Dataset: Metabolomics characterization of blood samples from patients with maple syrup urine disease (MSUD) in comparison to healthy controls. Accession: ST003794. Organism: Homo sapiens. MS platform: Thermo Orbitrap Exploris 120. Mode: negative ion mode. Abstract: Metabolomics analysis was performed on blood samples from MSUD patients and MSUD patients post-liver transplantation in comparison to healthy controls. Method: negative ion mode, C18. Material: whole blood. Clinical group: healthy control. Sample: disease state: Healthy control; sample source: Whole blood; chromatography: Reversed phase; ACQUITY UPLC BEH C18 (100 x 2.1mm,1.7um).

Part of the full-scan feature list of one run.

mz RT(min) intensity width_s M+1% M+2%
111.0088 0.43 1.1e6 1 5 -
362.9194 0.43 2.2e6 2 3 5
348.9984 0.43 1.8e6 3 8 16
275.0174 0.43 7.8e5 2 10 -
291.0834 0.44 2.3e7 3 10 1
347.0030 0.44 5.2e6 3 - -
184.9857 0.44 3.3e6 1 4 2
389.0508 0.44 2.1e6 2 10 6
282.9531 0.44 1.9e6 2 5 4
306.9400 0.44 9.2e5 1 8 -
304.9821 0.44 1.4e6 2 9 6
96.9695 0.45 1.5e7 1 - -
96.9601 0.45 7.8e6 1 - -
136.8916 0.45 3.5e6 1 - -
168.9907 0.46 5.0e6 1 - -
78.9590 0.46 3.7e6 1 - -
153.8686 0.46 3.3e6 1 - -
266.9582 0.46 2.6e6 1 4 -
155.8656 0.46 2.1e6 1 - -
266.9676 0.46 1.1e6 1 - -
445.9778 0.46 1.1e6 1 - -
134.8946 0.46 5.1e7 1 - -
96.9602 0.46 5.6e6 1 - -
196.8948 0.46 3.9e6 1 - -
207.0146 0.46 3.3e6 1 6 -
268.9160 0.46 2.8e6 2 - -
176.9359 0.46 2.6e6 1 - -
173.0091 0.46 2.2e6 2 - -
259.0224 0.46 2.2e6 2 - -
229.0119 0.46 1.8e6 1 - -
254.9817 0.46 1.6e6 2 8 -
461.0815 0.46 1.2e6 1 14 -
149.0092 0.46 1.1e6 1 - -
261.0381 0.46 1.0e6 2 - -
88.9880 0.46 9.3e5 2 - -
389.0602 0.46 9.3e5 1 7 -
303.0124 0.46 7.6e5 1 - -
195.0510 0.47 6.7e7 1 6 -
134.8946 0.47 4.7e7 1 - -
96.9696 0.47 3.5e7 1 - -
133.0143 0.47 2.2e7 3 4 -
165.0405 0.47 2.1e7 1 - -
191.0197 0.47 2.0e7 1 5 -
179.0561 0.47 1.8e7 1 - -
170.8332 0.47 1.4e7 1 - -
132.0303 0.47 1.3e7 1 4 2
146.0459 0.47 1.2e7 1 5 1
135.0299 0.47 9.8e6 1 4 -
135.8948 0.47 5.9e6 1 5 31
172.8301 0.47 5.8e6 1 - -
147.0299 0.47 4.5e6 1 6 -
174.8290 0.47 2.6e6 1 - -
261.0728 0.47 2.2e6 2 9 -
145.0143 0.47 2.1e6 1 - -
129.0194 0.47 1.9e6 1 - -
115.0037 0.47 1.3e6 2 - -
174.8272 0.47 1.3e6 1 - -
203.0674 0.47 1.3e6 1 - -
177.0405 0.47 1.3e6 1 - -
267.0722 0.47 1.2e6 1 - -
175.0360 0.47 1.2e6 1 - -
193.0354 0.47 1.0e6 1 - -
160.0252 0.47 9.9e5 1 - -
174.0408 0.47 9.8e5 1 - -
352.9968 0.47 9.6e5 2 16 63
176.8261 0.47 9.5e5 1 - -
161.0456 0.47 9.2e5 1 - -
80.9168 0.47 8.9e5 11 - -
78.9189 0.47 8.8e5 11 - -
99.9258 0.47 8.2e5 1 - -
158.9391 0.47 7.6e5 1 - -
191.0561 0.47 9.1e6 1 - -
215.0674 0.47 2.6e6 1 - -
105.0193 0.47 1.3e6 1 - -
149.0456 0.47 1.1e6 1 - -
204.0044 0.47 8.2e5 1 - -
92.9280 0.47 2.8e7 1 - -
141.0169 0.47 2.5e7 1 - -
110.8990 0.47 9.3e6 1 - -
300.7489 0.47 3.3e6 1 - -
298.7518 0.47 1.9e6 1 - -
112.8961 0.47 1.7e6 1 - -
150.8866 0.47 1.1e6 1 - -
182.8345 0.47 9.1e5 1 - -
116.9725 0.48 1.4e7 2 3 49
440.9189 0.48 1.3e6 1 - -
424.9436 0.48 1.3e6 1 - -
305.0231 0.48 1.2e7 1 - -
387.0262 0.48 9.2e6 1 - -
132.9464 0.48 8.1e6 2 - -
329.0304 0.48 7.3e6 2 10 -
366.9863 0.48 3.3e6 1 11 15
102.9568 0.48 3.2e6 1 - -
164.0115 0.48 1.9e6 1 - -
118.9308 0.48 1.7e6 2 - -
464.9634 0.48 1.4e6 1 - -
370.8851 0.48 1.4e6 1 - -
104.9539 0.48 1.2e6 1 - -
104.0353 0.48 1.1e6 2 - -
288.8821 0.48 1.1e6 1 - -
280.9786 0.48 1.0e6 1 - -
388.8564 0.48 9.7e5 1 - -
290.8793 0.48 9.0e5 1 - -
372.8823 0.48 9.0e5 1 - -
272.9081 0.48 8.7e5 1 - -
127.0013 0.49 1.5e7 2 3 -
89.0244 0.49 1.1e7 1 - -
320.9971 0.49 8.8e6 1 9 8
403.0001 0.49 7.0e6 1 - -
223.0200 0.49 6.9e6 1 6 -
418.9741 0.49 6.1e6 1 12 16
142.0203 0.49 3.6e6 2 18 -
516.9512 0.49 2.6e6 1 - -
306.9814 0.49 2.5e6 1 9 -
500.9773 0.49 2.5e6 1 - -
394.9296 0.49 2.3e6 1 - -
312.9266 0.49 2.2e6 2 - -
291.0075 0.49 2.1e6 1 - -
296.9526 0.49 2.0e6 1 - -
410.9035 0.49 1.9e6 1 7 57
448.9870 0.49 1.9e6 2 - -
388.9844 0.49 1.9e6 1 - -
124.0074 0.49 1.6e6 2 - -
492.9067 0.49 1.6e6 1 - -
378.9556 0.49 1.4e6 1 - -
209.0043 0.49 1.3e6 1 - -
314.9239 0.49 1.2e6 1 - -
328.9005 0.49 1.1e6 1 - -
546.9644 0.49 1.1e6 1 - -
508.8807 0.49 1.1e6 1 - -
396.9269 0.49 1.0e6 1 - -
590.8838 0.49 9.7e5 1 - -
486.9618 0.49 9.5e5 1 - -
476.9327 0.49 9.2e5 1 - -
380.9139 0.49 8.9e5 1 - -
515.0147 0.49 8.4e5 1 - -
417.0376 0.49 8.4e5 1 - -
156.9909 0.49 4.1e7 2 5 7
313.0529 0.49 1.2e7 2 9 14
171.0275 0.49 9.1e6 1 5 -
142.9752 0.49 7.3e6 2 3 8
336.9711 0.49 6.9e6 1 8 15
351.0088 0.49 5.2e6 1 14 22
238.9939 0.49 4.7e6 2 6 6
434.9480 0.49 4.0e6 1 11 22
335.0347 0.49 3.1e6 1 12 13
227.0649 0.49 3.1e6 1 - -
352.9449 0.49 2.7e6 1 11 23
187.0014 0.49 2.5e6 1 - -
433.0116 0.49 2.3e6 1 21 22
404.9585 0.49 1.9e6 1 - -
322.9554 0.49 1.9e6 1 - -
88.0404 0.49 1.8e6 2 - -
532.9252 0.49 1.6e6 1 - -
420.9324 0.49 1.5e6 1 - -
530.9893 0.49 1.4e6 1 - -
254.9679 0.49 1.3e6 2 - -
598.9543 0.49 1.3e6 1 - -
614.9281 0.49 1.2e6 1 - -
112.9856 0.49 1.2e6 2 - -
450.9221 0.49 1.2e6 1 - -
224.9783 0.49 1.0e6 2 - -
146.9831 0.49 9.5e5 1 - -
502.9356 0.49 9.3e5 1 - -
338.9292 0.49 8.6e5 1 - -
628.9666 0.49 7.7e5 2 - -
145.0619 0.50 5.4e6 1 - -
201.0380 0.50 1.7e6 1 - -
200.0540 0.50 1.5e6 1 - -
243.0389 0.50 1.2e6 1 - -
283.0286 0.50 1.0e6 2 - -
89.0244 0.50 3.1e7 1 3 1
269.0878 0.50 1.4e7 2 9 2
305.0688 0.50 9.3e6 1 21 -
119.0350 0.50 5.3e6 1 - -
611.1448 0.50 4.6e6 1 27 7
649.1007 0.50 3.8e6 1 23 15
118.0510 0.50 2.8e6 1 - -
143.0349 0.50 2.3e6 2 - -
633.1269 0.50 2.1e6 1 21 -
671.0829 0.50 1.9e6 1 29 -
298.1144 0.50 1.7e6 1 11 -
687.0565 0.50 1.6e6 1 25 -
709.0383 0.50 1.2e6 1 29 -
316.0596 0.50 1.1e6 1 - -
324.0467 0.50 9.6e5 1 - -
325.1254 0.50 9.0e5 1 - -
693.0644 0.50 8.5e5 1 29 -
179.0561 0.51 2.8e7 2 7 1
217.0298 0.51 9.6e6 8 7 -
71.0138 0.51 4.9e6 2 - -
113.0244 0.51 4.5e6 1 5 -
101.0244 0.51 3.7e6 2 - -
239.0772 0.51 3.5e6 2 9 -
161.0456 0.51 3.4e6 2 7 -
343.9948 0.51 3.3e6 1 10 -
181.0718 0.51 2.5e6 1 - -
225.0616 0.51 2.4e6 1 - -
216.0361 0.51 2.1e6 8 23 31
87.0087 0.51 1.3e6 1 - -
337.0544 0.51 1.3e6 1 - -
149.0456 0.51 1.1e6 1 - -
131.0350 0.51 9.8e5 1 - -
174.0884 0.51 8.8e5 1 - -
87.0087 0.52 8.7e6 1 3 -
267.0722 0.52 5.5e6 1 - -
308.0988 0.52 2.2e6 1 - -
283.1035 0.52 1.0e6 1 - -
347.0397 0.52 3.8e7 1 12 1
384.9957 0.52 7.5e6 1 10 7
154.0622 0.52 7.1e6 1 7 -
369.0218 0.52 4.2e6 1 - -
128.0353 0.52 4.0e6 1 7 -
466.9989 0.52 1.4e6 1 - -
420.9725 0.52 1.4e6 1 - -
404.9985 0.52 1.1e6 1 - -
442.9545 0.52 1.1e6 1 - -
482.9729 0.52 1.0e6 1 - -
458.9283 0.52 8.0e5 1 - -
167.0211 0.53 2.9e7 1 6 -
89.0244 0.53 5.3e6 1 - -
88.0404 0.53 5.1e6 1 - -
377.0857 0.53 2.5e6 1 12 32
505.9885 0.53 1.9e6 1 12 -
212.0653 0.53 1.4e6 1 - -
341.1089 0.53 9.7e5 1 - -
228.0392 0.53 8.8e5 1 - -
306.0765 0.53 6.1e7 1 - -
344.0324 0.53 1.1e7 1 - -
426.0223 0.53 9.9e6 1 9 -
328.0586 0.53 6.9e6 1 - -
256.0594 0.53 6.8e6 2 8 30
346.0558 0.53 6.2e6 1 10 -
114.0561 0.53 5.4e6 1 - -
103.0401 0.53 4.0e6 2 5 -
558.0646 0.53 2.2e6 1 - -
290.0882 0.53 1.9e6 1 - -
158.9391 0.53 1.7e6 2 - -
263.4753 0.53 1.7e6 1 29 -
134.8947 0.53 1.6e6 1 - -
401.9911 0.53 1.2e6 1 - -
417.9650 0.53 1.0e6 1 - -
189.0405 0.53 9.1e5 1 - -
366.0142 0.53 8.5e5 1 - -
275.0539 0.53 8.4e5 2 - -
199.0379 0.54 8.9e6 1 6 32
201.0255 0.54 7.3e6 1 7 18
226.9964 0.54 3.9e6 1 6 33
225.0629 0.54 3.4e6 1 - -
223.0823 0.54 1.8e6 1 9 -
463.9781 0.54 1.6e6 1 - -
187.0099 0.54 1.6e6 1 11 12
197.0316 0.54 1.1e6 1 - -
448.0042 0.54 9.8e5 1 - -
208.9858 0.54 9.7e5 2 - -
258.0750 0.54 9.7e5 1 - -
259.0226 0.54 9.5e5 1 - -
176.9811 0.54 9.1e5 2 16 42
202.0263 0.54 8.5e5 1 - -
283.0286 0.54 8.3e5 2 - -
141.0170 0.54 2.8e7 2 - -
112.0516 0.54 8.9e5 2 - -
283.1035 0.55 2.1e6 2 12 -
310.1145 0.55 1.0e6 3 - -
116.0717 0.55 5.1e6 2 5 -
296.1352 0.55 2.4e6 2 12 -
197.0680 0.55 1.5e6 2 8 -
173.0091 0.55 1.2e6 3 - -
198.0748 0.55 1.1e6 2 - -
214.0487 0.55 8.8e5 2 - -
89.0244 0.56 1.4e7 1 - -
180.0666 0.56 4.7e6 2 8 -
135.0313 0.56 1.3e6 2 - -
241.0121 0.56 1.1e6 5 11 30
360.1300 0.56 8.6e5 2 - -
108.9020 0.56 2.4e6 4 - -
110.8990 0.56 1.6e6 4 - -
130.9442 0.56 1.4e6 3 - -
118.9695 0.56 1.7e6 5 - -
385.9569 0.56 8.2e5 5 12 -
89.0244 0.57 1.6e7 3 4 1
269.0878 0.57 1.5e7 3 10 2
179.0561 0.57 6.9e6 4 - -
116.9725 0.57 5.0e6 3 - -
92.9280 0.57 3.5e6 5 - -
132.9464 0.57 2.7e6 3 - -
94.9250 0.57 2.3e6 4 - -
320.9971 0.57 1.4e6 5 8 -
264.9520 0.57 9.4e5 6 - -
267.0722 0.57 8.9e5 4 12 10
118.0510 0.57 8.5e5 4 - -
113.0244 0.57 7.9e5 4 - -
305.0231 0.57 7.9e5 5 14 -
100.9336 0.57 2.0e6 5 - -
223.0200 0.57 1.8e6 5 7 -
238.9939 0.57 1.3e6 6 - -
145.9630 0.58 3.9e6 18 - -
142.9752 0.58 4.0e6 3 - -
195.0510 0.58 3.4e6 5 - -
96.9696 0.59 2.2e6 6 - -
348.0009 0.59 2.3e6 7 - -
228.0644 0.60 7.9e5 3 - -
212.0904 0.60 8.5e5 5 - -
367.1053 0.61 1.8e6 7 - -
141.0169 0.63 2.7e7 3 - -
180.0666 0.66 3.0e6 2 9 -
134.8947 0.66 2.1e6 5 - -
116.9285 0.66 1.6e6 5 - -
236.9713 0.67 1.6e6 2 - -
130.0874 0.68 4.0e6 6 7 -
126.9647 0.68 1.2e6 7 - -
160.9355 0.68 1.7e6 5 1 3
116.9286 0.69 3.8e6 1 - -
116.9285 0.69 4.1e6 1 - -
116.9285 0.71 4.2e6 2 - -
234.9758 0.74 5.0e6 14 - -
116.9286 0.74 4.1e6 1 - -
216.8538 0.74 9.3e5 30 - -
235.9736 0.75 6.9e6 7 - -
116.9285 0.75 4.2e6 1 0 3
116.9286 0.76 3.8e6 2 0 -
116.9285 0.77 3.9e6 2 - -
236.9713 0.78 1.9e6 7 - -
126.9646 0.78 1.2e6 3 - -
116.9285 0.80 3.6e6 2 - -
177.9682 0.80 8.6e5 2 - -
116.9286 0.82 3.1e6 1 - -
141.0170 0.86 8.1e5 16 - -
126.9647 0.87 1.2e6 15 - -
160.9355 0.87 1.1e6 4 - -
234.9758 0.89 4.9e6 11 1 40
116.9286 0.93 3.1e6 1 - -
236.9713 0.93 1.9e6 4 - -
158.9391 0.93 7.8e5 4 - -
145.9630 0.94 3.8e6 13 - -
116.9285 0.96 3.3e6 6 - -
160.9355 0.99 9.2e5 2 - -
236.9713 1.00 1.9e6 3 - -
221.9580 1.01 7.8e5 13 - -
236.9713 1.03 1.9e6 2 - -
116.9285 1.06 3.1e6 2 - -
116.9285 1.11 2.9e6 3 - -
202.0788 1.11 2.2e6 4 - -
235.9736 1.11 7.6e6 39 - -
234.9758 1.11 5.3e6 12 - -
236.9713 1.11 2.0e6 8 - -
141.0170 1.11 7.7e5 23 - -
160.9355 1.13 7.8e5 5 - -
145.9630 1.18 3.7e6 7 - -
126.9647 1.18 1.2e6 15 - -
116.9285 1.19 2.9e6 4 - -
236.9713 1.19 1.9e6 1 - -
236.9713 1.20 2.0e6 1 - -
236.9713 1.23 2.0e6 2 - -
116.9286 1.24 2.8e6 1 0 -
221.9580 1.24 7.9e5 6 - -
221.9580 1.26 7.7e5 2 - -
236.9713 1.27 2.0e6 2 - -
80.9168 1.27 7.6e5 4 - -
236.9713 1.30 2.0e6 6 - -
160.9355 1.31 7.8e5 2 - -
145.9630 1.31 3.7e6 8 - -
126.9647 1.31 1.1e6 9 - -
116.9285 1.35 2.9e6 4 - -
116.9285 1.38 2.9e6 5 - -
177.9682 1.39 9.9e5 38 - -
236.9713 1.40 2.0e6 2 - -
160.9355 1.41 1.1e6 2 - -
160.9355 1.46 3.3e6 3 - -
126.9646 1.46 1.2e6 5 - -
177.9682 1.46 9.6e5 2 - -
159.9392 1.46 8.5e5 2 - -
116.9285 1.49 2.5e6 2 - -
116.9285 1.52 2.5e6 2 - -
221.9580 1.52 8.5e5 25 - -
177.9682 1.53 1.0e6 7 - -
235.9736 1.54 7.6e6 10 6 -
234.9758 1.54 5.2e6 32 - -
116.9285 1.54 2.2e6 2 - -
236.9713 1.54 2.0e6 21 - -
100.9336 1.55 9.1e5 2 - -
116.9285 1.58 2.1e6 3 1 -
116.9286 1.59 2.1e6 2 - -
160.9355 1.60 1.1e7 9 - -
158.9392 1.60 1.6e6 9 - -
164.0717 1.61 1.1e7 2 10 1
129.0557 1.61 2.2e6 1 - -
126.9646 1.61 1.2e6 7 - -
191.1078 1.61 1.2e6 2 12 -
359.1249 1.62 1.3e6 1 20 -
411.1298 1.62 7.9e5 2 22 4
129.0557 1.63 4.4e6 1 6 -
178.0509 1.63 3.7e6 2 9 -
129.0557 1.64 5.3e6 1 5 1
188.9863 1.64 4.4e6 2 - -
100.9336 1.64 2.4e6 2 - -
204.9424 1.64 1.6e6 7 - -
203.0825 1.64 8.6e6 2 12 1
179.0574 1.65 1.9e6 2 8 -
172.9914 1.67 1.5e6 2 6 5
